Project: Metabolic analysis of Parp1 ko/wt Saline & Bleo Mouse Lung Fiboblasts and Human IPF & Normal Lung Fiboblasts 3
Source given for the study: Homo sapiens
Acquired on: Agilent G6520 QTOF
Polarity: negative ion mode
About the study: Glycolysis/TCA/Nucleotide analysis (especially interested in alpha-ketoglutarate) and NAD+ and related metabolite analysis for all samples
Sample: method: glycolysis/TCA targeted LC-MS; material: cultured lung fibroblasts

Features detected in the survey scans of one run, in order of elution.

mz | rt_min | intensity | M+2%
192.958 | 17.83 | 5.4e2 | -
194.903 | 17.85 | 8.4e2 | -
171.100 | 17.85 | 6.3e2 | -
513.292 | 17.85 | 4.5e2 | -
978.974 | 17.87 | 6.4e2 | -
255.825 | 17.87 | 6.1e2 | -
257.817 | 17.88 | 5.4e2 | -
281.244 | 17.90 | 8.1e2 | -
130.086 | 17.90 | 8.0e2 | -
227.198 | 17.90 | 5.6e2 | -
279.233 | 17.90 | 4.8e2 | -
503.267 | 17.90 | 4.4e2 | -
289.906 | 17.90 | 4.4e2 | -
208.072 | 17.92 | 7.2e2 | -
195.808 | 17.92 | 4.6e2 | -
156.943 | 17.93 | 6.0e2 | -
193.052 | 17.95 | 8.7e2 | -
259.019 | 17.95 | 6.8e2 | -
252.921 | 17.95 | 5.8e2 | -
313.902 | 17.95 | 4.5e2 | -
255.821 | 17.97 | 5.6e2 | -
136.888 | 17.97 | 4.5e2 | -
909.053 | 17.98 | 5.5e2 | -
223.018 | 18.00 | 5.1e2 | -
211.931 | 18.02 | 6.4e2 | -
1063.021 | 18.03 | 7.0e2 | -
253.215 | 18.03 | 5.7e2 | -
299.006 | 18.05 | 7.5e2 | -
470.252 | 18.05 | 5.6e2 | -
129.088 | 18.05 | 5.5e2 | -
272.881 | 18.05 | 5.1e2 | -
263.053 | 18.05 | 4.8e2 | -
284.269 | 18.07 | 7.5e2 | -
433.297 | 18.07 | 6.2e2 | -
173.078 | 18.07 | 5.0e2 | -
287.912 | 18.08 | 7.6e2 | -
152.938 | 18.08 | 4.6e2 | -
214.915 | 18.10 | 4.8e2 | -
417.070 | 18.10 | 4.3e2 | -
257.820 | 18.12 | 6.0e2 | -
132.867 | 18.12 | 5.7e2 | -
177.038 | 18.12 | 4.6e2 | -
174.987 | 18.13 | 8.0e2 | -
116.970 | 18.15 | 8.7e2 | -
195.032 | 18.15 | 6.1e2 | -
1008.013 | 18.15 | 6.1e2 | -
255.824 | 18.15 | 5.7e2 | -
269.245 | 18.15 | 4.7e2 | -
192.959 | 18.17 | 5.3e2 | -
287.909 | 18.18 | 9.4e2 | -
227.202 | 18.22 | 7.8e2 | -
433.289 | 18.22 | 5.9e2 | -
489.283 | 18.22 | 5.4e2 | -
1063.029 | 18.23 | 7.6e2 | -
171.100 | 18.23 | 6.6e2 | -
366.886 | 18.23 | 5.5e2 | -
314.907 | 18.23 | 5.3e2 | -
311.908 | 18.23 | 4.4e2 | -
177.897 | 18.25 | 6.2e2 | -
129.090 | 18.25 | 5.3e2 | -
178.841 | 18.25 | 4.3e2 | -
364.887 | 18.27 | 8.0e2 | -
1005.979 | 18.27 | 6.4e2 | -
882.022 | 18.27 | 6.1e2 | -
940.000 | 18.27 | 5.3e2 | -
121.031 | 18.28 | 6.5e2 | -
117.929 | 18.30 | 4.8e2 | -
137.890 | 18.32 | 9.1e2 | -
130.086 | 18.33 | 9.2e2 | -
292.889 | 18.35 | 7.0e2 | -
611.141 | 18.35 | 5.5e2 | -
253.218 | 18.35 | 5.5e2 | -
212.924 | 18.35 | 4.9e2 | -
159.891 | 18.37 | 6.1e2 | -
155.865 | 18.37 | 5.8e2 | -
270.888 | 18.37 | 4.9e2 | -
270.932 | 18.37 | 4.8e2 | -
192.910 | 18.40 | 9.8e2 | -
274.880 | 18.40 | 9.0e2 | -
121.032 | 18.40 | 8.9e2 | -
116.966 | 18.40 | 8.6e2 | -
909.054 | 18.42 | 7.1e2 | -
212.929 | 18.42 | 4.4e2 | -
152.935 | 18.43 | 5.6e2 | -
263.049 | 18.43 | 5.1e2 | -
299.005 | 18.45 | 6.7e2 | -
155.947 | 18.47 | 6.5e2 | -
153.867 | 18.47 | 6.4e2 | -
156.944 | 18.47 | 6.0e2 | -
352.854 | 18.47 | 5.6e2 | -
444.236 | 18.47 | 5.3e2 | -
211.929 | 18.47 | 4.7e2 | -
306.075 | 18.50 | 9.9e2 | -
489.275 | 18.50 | 5.3e2 | -
290.902 | 18.50 | 4.5e2 | -
325.011 | 18.52 | 6.0e2 | -
313.906 | 18.52 | 4.4e2 | -
115.075 | 18.53 | 9.9e2 | -
755.983 | 18.53 | 9.0e2 | -
227.200 | 18.53 | 6.8e2 | -
433.295 | 18.53 | 5.8e2 | -
1007.990 | 18.53 | 5.5e2 | -
310.902 | 18.55 | 6.2e2 | -
332.914 | 18.57 | 8.1e2 | -
129.091 | 18.57 | 5.8e2 | -
178.840 | 18.57 | 4.8e2 | -
269.245 | 18.57 | 4.7e2 | -
984.963 | 18.57 | 4.5e2 | -
274.882 | 18.58 | 6.1e2 | -
311.909 | 18.58 | 5.3e2 | -
287.910 | 18.60 | 9.8e2 | -
274.052 | 18.60 | 5.2e2 | -
121.030 | 18.62 | 7.6e2 | -
489.284 | 18.62 | 5.5e2 | -
152.938 | 18.62 | 5.4e2 | -
214.912 | 18.63 | 4.9e2 | -
227.200 | 18.65 | 7.0e2 | -
314.908 | 18.67 | 7.0e2 | -
366.883 | 18.68 | 6.3e2 | -
171.137 | 18.70 | 7.2e2 | -
350.861 | 18.72 | 5.6e2 | -
209.066 | 18.72 | 5.5e2 | -
313.905 | 18.73 | 6.2e2 | -
488.280 | 18.75 | 5.2e2 | -
982.693 | 18.75 | 5.1e2 | -
271.158 | 18.75 | 4.6e2 | -
143.105 | 18.77 | 6.8e2 | -
581.955 | 18.77 | 6.6e2 | -
305.022 | 18.77 | 4.8e2 | -
284.264 | 18.78 | 9.6e2 | -
503.273 | 18.78 | 7.3e2 | -
693.969 | 18.78 | 6.2e2 | -
259.921 | 18.82 | 5.6e2 | -
515.281 | 18.82 | 4.8e2 | -
335.901 | 18.82 | 4.4e2 | -
253.215 | 18.82 | 4.3e2 | -
192.956 | 18.83 | 6.6e2 | -
176.983 | 18.83 | 5.0e2 | -
143.107 | 18.85 | 7.9e2 | -
433.293 | 18.87 | 7.0e2 | -
325.020 | 18.87 | 6.9e2 | -
285.095 | 18.87 | 6.8e2 | -
331.914 | 18.88 | 5.2e2 | -
276.931 | 18.88 | 4.5e2 | -
347.036 | 18.90 | 5.7e2 | -
219.846 | 18.90 | 5.7e2 | -
311.907 | 18.92 | 6.0e2 | -
1010.017 | 18.92 | 4.8e2 | -
517.036 | 18.93 | 9.9e2 | -
116.071 | 18.93 | 5.8e2 | -
958.235 | 18.95 | 7.4e2 | -
193.051 | 18.95 | 7.3e2 | -
171.103 | 18.95 | 7.2e2 | -
299.082 | 18.95 | 6.2e2 | -
513.299 | 18.95 | 5.3e2 | -
444.239 | 18.95 | 4.8e2 | -
121.034 | 18.97 | 6.4e2 | -
263.049 | 18.98 | 5.3e2 | -
248.046 | 18.98 | 5.1e2 | -
983.630 | 18.98 | 5.0e2 | -
176.982 | 18.98 | 4.7e2 | -
314.905 | 19.00 | 8.0e2 | -
298.999 | 19.00 | 5.4e2 | -
255.821 | 19.03 | 6.9e2 | -
212.927 | 19.03 | 5.1e2 | -
489.275 | 19.05 | 7.6e2 | -
305.018 | 19.05 | 7.3e2 | -
940.007 | 19.05 | 4.8e2 | -
116.969 | 19.07 | 9.1e2 | -
116.928 | 19.07 | 6.7e2 | -
274.049 | 19.07 | 5.4e2 | -
253.217 | 19.07 | 4.7e2 | -
192.956 | 19.07 | 4.6e2 | -
1010.016 | 19.07 | 4.6e2 | -
958.348 | 19.07 | 4.5e2 | -
287.910 | 19.08 | 9.0e2 | -
325.015 | 19.08 | 5.7e2 | -
259.019 | 19.08 | 4.5e2 | -
171.134 | 19.10 | 7.1e2 | -
489.283 | 19.10 | 6.7e2 | -
156.943 | 19.10 | 6.4e2 | -
276.930 | 19.10 | 6.1e2 | -
728.995 | 19.12 | 5.2e2 | -
260.919 | 19.12 | 5.1e2 | -
517.032 | 19.12 | 5.0e2 | -
337.897 | 19.12 | 4.8e2 | -
132.866 | 19.13 | 7.6e2 | -
121.029 | 19.13 | 5.8e2 | -
193.054 | 19.15 | 6.8e2 | -
263.052 | 19.17 | 5.3e2 | -
301.011 | 19.18 | 9.0e2 | -
882.021 | 19.18 | 5.8e2 | -
411.073 | 19.18 | 4.4e2 | -
276.935 | 19.20 | 4.6e2 | -
1177.238 | 19.22 | 5.1e2 | -
470.257 | 19.22 | 5.0e2 | -
281.247 | 19.23 | 9.6e2 | -
325.020 | 19.23 | 7.4e2 | -
111.007 | 19.23 | 7.2e2 | -
195.030 | 19.23 | 5.2e2 | -
214.916 | 19.23 | 4.7e2 | -
411.079 | 19.25 | 5.9e2 | -
366.888 | 19.25 | 5.4e2 | -
142.018 | 19.25 | 5.0e2 | -
1007.996 | 19.27 | 5.2e2 | -
129.021 | 19.27 | 4.8e2 | -
909.049 | 19.28 | 4.9e2 | -
387.026 | 19.28 | 4.7e2 | -
293.996 | 19.30 | 8.8e2 | -
284.267 | 19.33 | 9.9e2 | -
285.095 | 19.33 | 9.4e2 | -
223.018 | 19.33 | 5.8e2 | -
856.979 | 19.37 | 8.7e2 | -
155.946 | 19.37 | 7.2e2 | -
259.920 | 19.37 | 6.2e2 | -
197.806 | 19.37 | 4.7e2 | -
366.885 | 19.38 | 7.3e2 | -
253.218 | 19.38 | 5.6e2 | -
195.810 | 19.38 | 5.0e2 | -
116.073 | 19.42 | 7.5e2 | -
143.104 | 19.42 | 6.3e2 | -
116.967 | 19.42 | 6.2e2 | -
223.023 | 19.42 | 4.6e2 | -
257.924 | 19.43 | 8.9e2 | -
337.895 | 19.43 | 5.4e2 | -
248.042 | 19.43 | 5.2e2 | -
423.093 | 19.43 | 4.8e2 | -
269.242 | 19.47 | 5.0e2 | -
299.004 | 19.48 | 7.9e2 | -
263.052 | 19.48 | 6.0e2 | -
212.930 | 19.48 | 5.5e2 | -
1063.023 | 19.50 | 8.2e2 | -
196.977 | 19.50 | 7.7e2 | -
503.275 | 19.52 | 5.0e2 | -
260.919 | 19.53 | 5.5e2 | -
337.899 | 19.53 | 4.5e2 | -
121.034 | 19.53 | 4.4e2 | -
290.903 | 19.57 | 4.6e2 | -
214.917 | 19.58 | 6.6e2 | -
325.015 | 19.58 | 5.2e2 | -
116.927 | 19.58 | 5.1e2 | -
209.062 | 19.58 | 5.0e2 | -
276.927 | 19.58 | 4.8e2 | -
241.217 | 19.62 | 8.1e2 | -
1005.965 | 19.63 | 8.1e2 | -
223.019 | 19.63 | 5.9e2 | -
755.982 | 19.65 | 9.4e2 | -
366.882 | 19.65 | 6.1e2 | -
253.215 | 19.65 | 4.6e2 | -
332.912 | 19.67 | 7.5e2 | -
940.002 | 19.67 | 5.1e2 | -
176.045 | 19.68 | 8.9e2 | -
978.975 | 19.68 | 8.4e2 | -
470.256 | 19.68 | 5.5e2 | -
192.956 | 19.68 | 4.8e2 | -
984.983 | 19.68 | 4.6e2 | -
1177.238 | 19.68 | 4.4e2 | -
489.278 | 19.70 | 7.7e2 | -
444.241 | 19.70 | 4.3e2 | -
241.215 | 19.72 | 9.2e2 | -
257.921 | 19.72 | 7.9e2 | -
276.932 | 19.73 | 6.5e2 | -
129.091 | 19.73 | 4.4e2 | -
209.063 | 19.75 | 4.5e2 | -
755.989 | 19.77 | 9.5e2 | -
311.907 | 19.77 | 6.7e2 | -
177.038 | 19.77 | 5.7e2 | -
337.895 | 19.78 | 5.8e2 | -
983.989 | 19.80 | 9.5e2 | -
174.987 | 19.80 | 7.1e2 | -
176.042 | 19.80 | 6.7e2 | -
909.054 | 19.80 | 6.5e2 | -
214.911 | 19.82 | 4.8e2 | -
248.042 | 19.82 | 4.7e2 | -
257.818 | 19.83 | 8.4e2 | -
211.930 | 19.83 | 5.9e2 | -
263.052 | 19.85 | 5.6e2 | -
313.906 | 19.87 | 6.6e2 | -
335.899 | 19.87 | 5.9e2 | -
276.929 | 19.87 | 5.6e2 | -
325.013 | 19.87 | 4.6e2 | -
197.042 | 19.88 | 6.7e2 | -
116.928 | 19.88 | 5.3e2 | -
121.033 | 19.90 | 7.7e2 | -
259.922 | 19.90 | 7.3e2 | -
299.003 | 19.90 | 6.9e2 | -
176.983 | 19.90 | 4.9e2 | -
503.269 | 19.90 | 4.8e2 | -
116.970 | 19.92 | 8.2e2 | -
255.822 | 19.93 | 5.3e2 | -
259.917 | 19.95 | 7.5e2 | -
156.946 | 19.95 | 7.2e2 | -
214.914 | 19.95 | 6.3e2 | -
142.017 | 19.95 | 4.6e2 | -
959.972 | 19.97 | 8.4e2 | -
311.903 | 19.97 | 7.2e2 | -
290.905 | 19.97 | 5.3e2 | -
152.935 | 20.00 | 5.5e2 | -
197.037 | 20.00 | 5.5e2 | -
314.905 | 20.02 | 9.4e2 | -
299.005 | 20.02 | 7.6e2 | -
331.916 | 20.02 | 6.0e2 | -
223.020 | 20.02 | 5.5e2 | -
195.032 | 20.02 | 4.7e2 | -
171.102 | 20.03 | 7.8e2 | -
116.966 | 20.03 | 6.0e2 | -
176.988 | 20.03 | 5.2e2 | -
196.903 | 20.05 | 6.8e2 | -
208.070 | 20.05 | 6.2e2 | -
121.034 | 20.05 | 5.7e2 | -
444.239 | 20.05 | 4.3e2 | -
433.295 | 20.10 | 7.5e2 | -
260.921 | 20.10 | 6.0e2 | -
276.931 | 20.10 | 5.8e2 | -
372.968 | 20.10 | 4.6e2 | -
284.265 | 20.12 | 7.4e2 | -
488.279 | 20.12 | 5.3e2 | -
343.070 | 20.13 | 6.0e2 | -
311.905 | 20.15 | 7.4e2 | -
171.098 | 20.15 | 6.5e2 | -
396.864 | 20.15 | 5.9e2 | -
235.179 | 20.17 | 7.3e2 | -
208.072 | 20.17 | 6.2e2 | -
294.990 | 20.18 | 6.8e2 | -
635.354 | 20.18 | 5.9e2 | -
219.845 | 20.18 | 5.8e2 | -
335.899 | 20.18 | 5.7e2 | -
255.818 | 20.18 | 5.4e2 | -
270.938 | 20.20 | 5.3e2 | -
281.246 | 20.22 | 6.6e2 | -
503.268 | 20.22 | 5.6e2 | -
195.904 | 20.22 | 5.5e2 | -
159.843 | 20.22 | 4.5e2 | -
380.908 | 20.22 | 4.5e2 | -
366.884 | 20.23 | 6.9e2 | -
337.899 | 20.23 | 5.2e2 | -
272.880 | 20.25 | 9.4e2 | -
197.040 | 20.25 | 5.7e2 | -
728.996 | 20.25 | 4.4e2 | -
209.065 | 20.27 | 7.0e2 | -
156.942 | 20.27 | 5.6e2 | -
1177.234 | 20.27 | 5.3e2 | -
989.019 | 20.27 | 4.8e2 | -
155.947 | 20.28 | 8.5e2 | -
284.269 | 20.28 | 8.3e2 | -
1010.023 | 20.28 | 4.8e2 | -
276.934 | 20.32 | 6.7e2 | -
1007.992 | 20.32 | 5.9e2 | -
274.052 | 20.32 | 4.4e2 | -
193.052 | 20.33 | 9.2e2 | -
241.217 | 20.33 | 7.7e2 | -
332.915 | 20.35 | 9.1e2 | -
130.087 | 20.35 | 7.3e2 | -
227.200 | 20.35 | 6.8e2 | -
313.906 | 20.35 | 6.7e2 | -
489.284 | 20.35 | 5.8e2 | -
396.865 | 20.37 | 5.6e2 | -
366.893 | 20.37 | 4.6e2 | -
214.915 | 20.40 | 5.7e2 | -
289.907 | 20.42 | 5.4e2 | -
305.017 | 20.42 | 4.7e2 | -
116.968 | 20.43 | 7.8e2 | -
257.922 | 20.45 | 8.5e2 | -
325.016 | 20.45 | 7.6e2 | -
281.249 | 20.47 | 7.9e2 | -
214.917 | 20.47 | 4.7e2 | -
314.904 | 20.48 | 9.0e2 | -
470.250 | 20.48 | 6.3e2 | -
337.893 | 20.48 | 6.0e2 | -
999.017 | 20.48 | 4.4e2 | -
255.822 | 20.50 | 6.8e2 | -
882.022 | 20.50 | 5.5e2 | -
196.903 | 20.52 | 6.0e2 | -
241.214 | 20.53 | 7.3e2 | -
503.275 | 20.53 | 6.5e2 | -
235.176 | 20.53 | 5.7e2 | -
212.932 | 20.53 | 5.0e2 | -
856.987 | 20.53 | 4.9e2 | -
343.070 | 20.53 | 4.6e2 | -
302.049 | 20.55 | 5.1e2 | -
294.989 | 20.57 | 5.5e2 | -
320.065 | 20.58 | 7.6e2 | -
211.930 | 20.58 | 5.8e2 | -
174.056 | 20.58 | 4.4e2 | -
259.920 | 20.60 | 9.0e2 | -
444.240 | 20.60 | 5.4e2 | -
223.025 | 20.60 | 5.2e2 | -
313.906 | 20.62 | 6.4e2 | -
433.291 | 20.62 | 5.9e2 | -
176.984 | 20.62 | 5.3e2 | -
129.090 | 20.62 | 4.6e2 | -
489.276 | 20.63 | 6.4e2 | -
241.217 | 20.67 | 6.9e2 | -
143.108 | 20.68 | 8.0e2 | -
310.899 | 20.68 | 7.6e2 | -
294.995 | 20.68 | 6.3e2 | -
260.918 | 20.68 | 5.5e2 | -
171.098 | 20.68 | 4.9e2 | -
503.269 | 20.70 | 5.7e2 | -
209.067 | 20.73 | 5.0e2 | -
